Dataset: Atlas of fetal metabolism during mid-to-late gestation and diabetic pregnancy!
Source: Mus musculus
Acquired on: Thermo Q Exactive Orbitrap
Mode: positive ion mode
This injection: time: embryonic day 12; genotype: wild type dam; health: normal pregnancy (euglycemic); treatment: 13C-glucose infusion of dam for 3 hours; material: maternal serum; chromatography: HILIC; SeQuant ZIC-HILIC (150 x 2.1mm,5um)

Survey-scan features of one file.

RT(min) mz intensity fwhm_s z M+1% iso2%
12.99 318.9374 2.2e4 168 - - -
12.99 189.1478 1.1e4 35 - - -
12.99 165.1131 6.9e3 193 - - -
12.99 314.9817 6.5e3 39 - - -
13.05 211.1160 5.7e4 24 - - -
13.05 190.1312 5.4e4 21 - - -
13.05 158.9153 3.4e4 17 - - -
13.05 144.1127 2.3e4 21 - - -
13.05 233.0977 1.4e4 21 - - -
13.05 400.2216 1.3e4 17 - - -
13.05 309.0930 8.7e3 74 - - -
13.05 172.1076 6.8e3 14 - - -
13.05 150.0757 5.9e3 207 - - -
13.11 189.1051 3.8e4 24 - - -
13.11 189.1416 1.8e4 24 - - -
13.11 257.1487 1.6e4 56 - - -
13.11 380.8931 1.0e4 98 - - -
13.11 302.9158 1.0e4 70 - - -
13.11 115.0865 6.8e3 46 - - -
13.11 115.0946 6.7e3 200 - - -
13.11 317.9410 6.7e3 95 - - -
13.11 195.0646 5.9e3 200 - - -
13.17 189.1645 1.8e4 18 - - -
13.17 148.0963 7.0e3 214 - - -
13.17 346.0188 4.5e3 42 - - -
13.23 215.0154 7.1e4 120 - - -
13.23 212.0138 3.6e4 62 - - -
13.23 198.9427 1.3e4 175 - - -
13.23 212.0745 1.2e4 21 - - -
13.23 212.1109 8.3e3 193 - - -
13.23 177.0856 5.8e3 197 - - -
13.23 206.1019 4.4e3 21 - - -
13.29 217.0223 1.4e4 120 - - -
13.29 295.9718 1.2e4 67 - - -
13.29 161.1280 8.5e3 84 - - -
13.29 392.9583 6.9e3 56 - - -
13.29 171.0529 5.2e3 81 - - -
13.29 186.1232 5.1e3 194 - - -
13.34 313.9820 2.9e4 116 - - -
13.34 400.8861 2.8e4 158 - - -
13.34 300.9277 1.1e4 59 - - -
13.34 434.0369 9.1e3 98 - - -
13.34 324.8976 8.9e3 120 - - -
13.34 390.9624 8.3e3 102 - - -
13.34 320.9262 7.5e3 67 - - -
13.34 330.0716 5.6e3 35 - - -
13.34 474.8913 4.7e3 53 - - -
13.34 188.0913 4.4e3 25 - - -
13.40 322.9089 2.9e4 165 1 17 -
13.40 396.9143 2.7e4 171 1 23 -
13.40 216.0187 1.9e4 105 - - -
13.40 212.1227 9.6e3 38 - - -
13.40 402.8734 8.7e3 137 - - -
13.40 262.9428 8.7e3 116 - - -
13.40 246.9212 8.0e3 134 - - -
13.40 399.8892 7.3e3 169 - - -
13.40 321.9124 6.9e3 144 - - -
13.40 184.9656 6.7e3 53 - - -
13.40 218.1379 6.4e3 204 - - -
13.40 171.0885 6.2e3 39 - - -
13.40 344.8908 6.0e3 42 - - -
13.40 334.9109 5.6e3 42 - - -
13.40 288.9472 5.1e3 67 - - -
13.40 304.8982 5.0e3 32 - - -
13.40 405.1979 5.0e3 28 - - -
13.40 469.9362 4.8e3 25 - - -
13.40 177.1480 4.5e3 21 - - -
13.40 95.0606 4.4e3 21 - - -
13.46 168.0958 6.1e3 74 - - -
13.46 226.0968 5.0e3 113 - - -
13.46 309.1644 4.9e3 18 - - -
13.46 249.1952 4.8e3 32 - - -
13.46 198.1230 4.8e3 18 - - -
13.46 296.2571 4.5e3 18 - - -
13.52 230.9895 7.9e3 92 - - -
13.52 401.8860 5.4e3 56 - - -
13.52 104.0592 4.9e3 64 - - -
13.58 212.1751 2.6e4 28 - - -
13.58 147.0760 1.9e4 205 - - -
13.58 176.9610 1.4e4 174 - - -
13.58 395.9180 7.6e3 120 - - -
13.58 331.0008 4.6e3 21 - - -
13.64 148.0600 9.7e3 214 - - -
13.64 248.1690 7.6e3 218 - - -
13.64 243.9355 5.4e3 39 - - -
13.64 205.1177 5.1e3 116 - - -
13.64 204.1590 4.7e3 64 - - -
13.64 181.1217 4.1e3 21 - - -
13.70 212.1295 3.4e4 18 - - -
13.70 171.1372 1.4e4 162 - - -
13.70 212.1079 1.0e4 200 - - -
13.70 136.0423 1.0e4 141 - - -
13.70 173.1360 8.1e3 207 - - -
13.70 193.9877 5.7e3 85 - - -
13.70 274.1752 4.5e3 31 - - -
13.70 221.0734 4.4e3 67 - - -
13.76 308.0897 4.7e4 88 - - -
13.76 212.1785 2.3e4 42 - - -
13.76 212.0533 1.4e4 49 - - -
13.76 127.0751 6.4e3 169 - - -
13.76 242.1570 5.6e3 183 - - -
13.76 314.1696 5.3e3 21 - - -
13.76 235.0918 5.1e3 49 - - -
13.76 216.1224 4.9e3 53 - - -
13.81 257.9318 3.7e5 21 - - -
13.81 262.8872 1.3e5 21 - - -
13.81 274.9583 1.1e5 21 - - -
13.81 279.9137 7.1e4 21 - - -
13.81 284.8690 6.8e4 21 - - -
13.81 434.8903 6.0e4 18 - - -
13.81 194.1170 5.8e4 387 - - -
13.81 212.0144 3.0e4 21 - - -
13.81 417.8637 2.4e4 18 - - -
13.81 439.8458 1.9e4 18 - - -
13.81 325.8954 1.7e4 21 - - -
13.81 306.8508 1.6e4 25 - - -
13.81 300.8429 1.4e4 14 - - -
13.81 278.8609 1.1e4 21 - - -
13.81 212.1150 1.1e4 35 - - -
13.81 212.1368 1.0e4 123 - - -
13.81 469.0187 9.7e3 18 - - -
13.81 212.0694 9.6e3 63 - - -
13.81 490.8911 9.4e3 14 - - -
13.81 262.1428 8.4e3 176 - - -
13.81 473.9741 8.1e3 14 - - -
13.81 201.1117 6.6e3 194 - - -
13.81 495.8466 6.6e3 14 - - -
13.81 104.0425 6.2e3 85 - - -
13.81 259.9362 6.1e3 14 - - -
13.81 160.0599 5.4e3 71 - - -
13.87 212.0111 4.0e4 42 - - -
13.87 212.1279 3.9e4 144 - - -
13.87 315.1570 2.8e4 171 - - -
13.87 104.0822 6.0e3 144 - - -
13.87 118.0522 5.9e3 39 - - -
13.87 229.1536 5.5e3 169 - - -
13.87 138.0546 5.3e3 56 - - -
13.87 134.0807 5.2e3 21 - - -
13.87 187.1323 4.9e3 21 - - -
13.87 154.0858 4.8e3 53 - - -
13.93 76.0398 5.6e4 175 - - -
13.93 294.1002 1.5e4 32 - - -
13.93 342.2007 8.1e3 134 - - -
13.93 181.0894 5.5e3 110 - - -
13.99 337.8976 2.6e5 21 - - -
13.99 354.9241 1.9e5 18 - - -
13.99 342.8530 7.8e4 18 - - -
13.99 359.8795 7.6e4 21 - - -
13.99 364.8349 6.4e4 18 - - -
13.99 212.1759 3.7e4 81 - - -
13.99 386.8166 2.0e4 18 - - -
13.99 196.0799 9.3e3 238 - - -
13.99 380.8087 8.8e3 14 - - -
13.99 474.8698 7.7e3 14 - - -
13.99 251.0688 6.6e3 64 - - -
13.99 382.1987 5.2e3 60 - - -
13.99 91.0539 5.0e3 151 - - -
13.99 191.1273 4.7e3 60 - - -
14.05 169.0854 5.6e3 190 - - -
14.11 344.8908 5.1e3 46 - - -
14.11 188.0912 4.3e3 109 - - -
14.17 158.9215 1.2e4 200 - - -
14.17 416.0260 4.4e3 53 - - -
14.23 338.8833 5.2e3 21 - - -
14.23 240.9242 4.6e3 35 - - -
14.28 216.1225 4.4e3 21 - - -
14.35 181.1217 4.4e3 50 - - -
14.40 145.0967 6.1e3 211 - - -
14.40 198.1230 5.1e3 21 - - -
14.40 174.1484 5.0e3 32 - - -
14.46 257.1521 2.9e4 151 - - -
14.46 220.9245 2.7e4 200 - - -
14.46 162.0756 1.8e4 381 - - -
14.46 284.1957 1.7e4 162 - - -
14.52 332.0529 8.2e3 169 - - -
14.52 134.0807 5.3e3 60 - - -
14.58 136.0211 4.0e4 14 - - -
14.58 90.0916 1.0e4 251 - - -
14.58 317.0831 8.9e3 95 - - -
14.58 377.9235 6.8e3 113 - - -
14.58 171.0888 5.5e3 18 - - -
14.64 331.9429 1.0e4 134 - - -
14.64 142.9382 6.6e3 179 - - -
14.64 162.1119 6.4e3 211 - - -
14.64 199.9969 6.4e3 169 - - -
14.64 367.9098 6.0e3 66 - - -
14.64 330.0716 4.8e3 57 - - -
14.64 309.1643 4.3e3 35 - - -
14.69 212.1254 2.9e4 21 - - -
14.76 354.0345 9.6e3 197 - - -
14.76 136.0753 6.9e3 214 - - -
14.82 195.9766 6.1e3 130 - - -
14.82 215.1017 4.2e3 46 - - -
14.87 352.9359 8.7e3 134 - - -
14.87 199.9794 8.5e3 137 - - -
14.87 218.9355 7.6e3 179 - - -
14.87 335.9435 6.1e3 77 - - -
14.87 251.9924 4.9e3 46 - - -
14.94 275.9770 1.0e4 126 - - -
14.94 427.9303 6.9e3 123 - - -
14.94 346.0189 4.2e3 53 - - -
14.99 274.9930 3.9e4 141 - - -
14.99 370.9805 2.5e4 109 - - -
14.99 269.0036 1.6e4 112 - - -
14.99 454.8672 1.6e4 106 - - -
14.99 311.9436 1.6e4 109 - - -
14.99 432.8857 1.6e4 109 - - -
14.99 256.9825 1.3e4 147 - - -
14.99 277.0937 1.1e4 134 - - -
14.99 545.9965 1.1e4 106 - - -
14.99 352.9700 9.6e3 113 - - -
14.99 274.1750 7.5e3 81 - - -
14.99 144.0425 7.2e3 130 - - -
14.99 355.9434 7.0e3 134 - - -
14.99 117.0658 7.0e3 214 - - -
14.99 414.8751 6.5e3 91 3 81 -
14.99 157.0855 6.2e3 201 - - -
14.99 447.9238 6.1e3 70 - - -
14.99 353.0252 5.4e3 88 - - -
14.99 206.1017 5.2e3 42 - - -
14.99 471.8817 5.1e3 49 - - -
14.99 264.1582 4.9e3 88 - - -
14.99 168.0957 4.9e3 46 - - -
14.99 412.8866 4.8e3 67 - - -
15.05 122.0810 4.5e4 228 - - -
15.05 378.8989 3.3e4 116 1 16 -
15.05 251.9772 3.0e4 123 - - -
15.05 233.9669 2.0e4 151 - - -
15.05 216.0472 1.3e4 137 - - -
15.05 294.0240 1.0e4 130 - - -
15.05 280.9825 1.0e4 137 - - -
15.05 240.0470 9.9e3 165 - - -
15.05 334.9597 7.1e3 98 - - -
15.05 308.9984 7.0e3 84 - - -
15.05 450.0087 7.0e3 112 - - -
15.05 278.9021 6.0e3 148 - - -
15.05 347.9646 5.8e3 84 - - -
15.05 298.9583 5.6e3 98 - - -
15.05 151.0862 5.2e3 176 - - -
15.05 390.0113 5.1e3 53 - - -
15.05 278.2104 4.9e3 113 - - -
15.05 279.0922 4.9e3 95 - - -
15.05 299.9558 4.8e3 73 - - -
15.11 346.9805 4.8e4 113 1 18 10
15.11 250.9932 4.0e4 141 - - -
15.11 373.9435 2.2e4 106 - - -
15.11 174.0004 2.1e4 159 - - -
15.11 173.0164 1.8e4 137 - - -
15.11 277.9564 1.6e4 130 - - -
15.11 313.9536 9.9e3 123 - - -
15.11 434.8652 8.8e3 112 - - -
15.11 275.9422 6.5e3 120 - - -
15.11 123.1166 6.4e3 211 - - -
15.11 436.8567 5.8e3 70 - - -
15.11 253.9663 5.6e3 109 - - -
15.11 129.0656 5.5e3 158 - - -
15.11 262.1228 5.3e3 67 - - -
15.11 453.8792 5.1e3 42 - - -
15.11 135.0801 5.0e3 173 - - -
15.11 118.0510 5.0e3 67 - - -
15.11 200.1639 4.4e3 53 - - -
15.11 468.8527 4.4e3 35 - - -
15.16 197.0163 7.7e4 155 - - -
15.16 198.0003 4.2e4 155 - - -
15.16 257.9664 1.1e4 116 - - -
15.16 194.0976 7.4e3 112 - - -
15.16 114.0549 7.3e3 211 - - -
15.16 376.9364 6.3e3 84 - - -
15.16 156.0022 6.2e3 91 - - -
15.16 216.1589 4.4e3 28 - - -
15.16 250.1793 4.3e3 35 - - -
15.22 346.0079 7.1e3 95 - - -
15.22 212.0776 6.7e3 77 - - -
15.22 496.8681 6.3e3 67 - - -
15.22 172.1690 5.6e3 130 - - -
15.28 212.1354 1.1e4 35 - - -
15.28 89.0712 5.9e3 190 - - -
15.28 552.8327 5.3e3 53 - - -
15.28 84.0447 4.9e3 38 - - -
15.28 275.9556 4.8e3 70 - - -
15.34 193.0942 9.3e4 119 - - -
15.34 273.9590 6.5e4 130 - - -
15.34 351.9359 5.4e4 116 - - -
15.34 375.9358 3.9e4 127 - - -
15.34 261.1199 3.8e4 231 - - -
15.34 352.9195 6.9e3 109 - - -
15.34 235.9768 6.0e3 112 - - -
15.34 313.9324 5.9e3 98 - - -
15.34 180.0023 5.8e3 77 - - -
15.34 150.0262 5.0e3 98 - - -
15.34 198.1230 4.5e3 31 - - -
15.34 166.0970 4.4e3 60 - - -
15.34 331.0007 4.3e3 35 - - -
15.40 209.0681 5.1e4 105 - - -
15.40 162.0701 1.2e4 155 - - -
15.40 223.9791 7.5e3 116 - - -
15.40 541.0410 5.9e3 84 - - -
15.40 198.1484 5.9e3 194 - - -
15.40 289.9327 5.8e3 102 - - -
15.45 234.0762 3.8e5 250 1 7 5
15.45 143.0392 1.4e5 172 - - -
15.45 374.9018 4.5e4 120 1 17 -
15.45 274.9429 2.2e4 134 - - -
15.45 117.0698 9.5e3 221 - - -
15.45 538.8371 9.0e3 102 - - -
15.45 173.1280 7.8e3 207 - - -
15.45 155.9897 7.0e3 123 - - -
15.45 572.8236 6.0e3 56 - - -
15.45 394.9666 5.6e3 77 - - -
15.45 198.0160 4.5e3 42 - - -
15.45 163.0747 4.3e3 25 - - -
15.51 297.9590 4.6e4 155 - - -
15.51 202.0679 4.0e4 130 1 18 -
15.51 212.0859 3.1e4 241 - - -
15.51 300.9214 1.5e4 116 - - -
15.51 221.0162 1.3e4 148 - - -
15.51 390.8755 7.5e3 98 - - -
15.51 200.1275 6.5e3 200 - - -
15.51 118.0725 5.5e3 190 - - -
15.51 207.1236 4.4e3 42 - - -
15.51 585.9888 4.3e3 32 - - -
15.57 212.0620 3.5e4 77 - - -
15.57 452.8787 2.5e4 109 - - -
15.57 203.0520 1.4e4 130 - - -
15.57 476.8502 8.0e3 116 - - -
15.57 316.9899 6.6e3 95 - - -
15.57 190.1433 6.3e3 172 - - -
15.63 418.8914 4.0e4 116 1 19 -
15.63 126.0523 2.1e4 63 - - -
15.63 438.8385 1.5e4 95 - - -
15.63 208.0883 1.3e4 127 - - -
15.69 536.8606 1.2e4 109 - - -
15.69 120.0235 1.2e4 141 - - -
15.69 140.9586 9.2e3 180 - - -
15.75 222.9454 8.3e3 127 - - -
15.75 164.9201 7.6e3 67 - - -
15.75 118.0511 6.0e3 32 - - -
15.75 251.0535 5.7e3 88 - - -
15.75 335.1562 5.5e3 81 - - -
15.75 274.2728 4.2e3 46 - - -
15.80 142.9477 9.3e4 214 - - -
15.80 384.9039 1.2e4 74 - - -
15.80 458.8841 1.1e4 56 - - -
15.80 178.9681 9.6e3 88 - - -
15.80 462.8806 7.0e3 77 - - -
15.80 522.8214 6.5e3 46 - - -
15.80 376.8893 5.3e3 18 - - -
15.80 356.8882 4.6e3 67 - - -
15.80 187.0957 4.4e3 14 - - -
15.87 219.9821 4.3e4 119 - - -
15.87 158.1647 3.2e4 60 - - -
15.87 212.1259 2.9e4 39 - - -
15.87 212.0592 2.6e4 46 - - -
15.87 240.9175 6.6e3 70 - - -
15.87 226.0968 5.3e3 71 - - -
15.87 331.0006 4.6e3 28 - - -
15.92 250.0500 7.4e4 134 - - -
15.92 119.0395 7.2e4 151 - - -
15.92 296.9249 4.3e4 74 - - -
15.92 340.9142 3.5e4 53 - - -
15.92 422.8626 2.3e4 53 - - -
15.92 212.1048 2.2e4 39 - - -
15.92 440.8738 1.2e4 60 - - -
15.92 266.9136 1.1e4 49 - - -
15.92 142.0261 1.1e4 56 - - -
15.92 215.0757 9.5e3 127 - - -
15.92 160.9008 7.2e3 102 - - -
15.92 400.8547 6.4e3 25 - - -
15.92 278.9267 6.2e3 36 - - -
15.92 118.1201 5.7e3 137 - - -
15.92 258.9788 5.6e3 39 - - -
15.92 344.8908 4.5e3 39 - - -
15.92 200.8932 4.4e3 25 - - -
15.98 195.9823 3.5e4 116 - - -
15.98 362.8960 2.5e4 39 - - -
15.98 340.0398 1.6e4 46 - - -
15.98 524.8553 1.5e4 35 - - -
15.98 196.9663 1.3e4 109 - - -
15.98 242.9062 1.3e4 84 - - -
15.98 462.8555 1.1e4 43 - - -
15.98 146.9251 1.1e4 39 - - -
15.98 180.9034 1.1e4 187 - - -
15.98 218.0417 6.7e3 63 - - -
15.98 228.9090 5.6e3 25 - - -
15.98 398.8725 5.0e3 18 - - -
16.04 144.9270 1.5e5 49 - - -
16.04 544.8021 7.9e3 28 - - -
16.04 272.0318 6.0e3 53 - - -
16.04 156.9450 4.6e3 21 - - -
16.04 184.9654 4.3e3 22 - - -
16.10 164.9295 8.1e4 63 - - -
16.10 184.9194 6.7e4 35 - - -
16.10 218.9479 3.6e4 43 - - -
16.10 186.9113 3.5e4 35 - - -
16.10 406.8858 2.3e4 39 - - -
16.10 212.1781 2.1e4 46 - - -
16.10 262.9370 1.5e4 32 - - -
16.10 159.9952 1.4e4 53 - - -
16.10 528.8271 1.3e4 32 - - -
16.10 306.9270 1.1e4 49 - - -
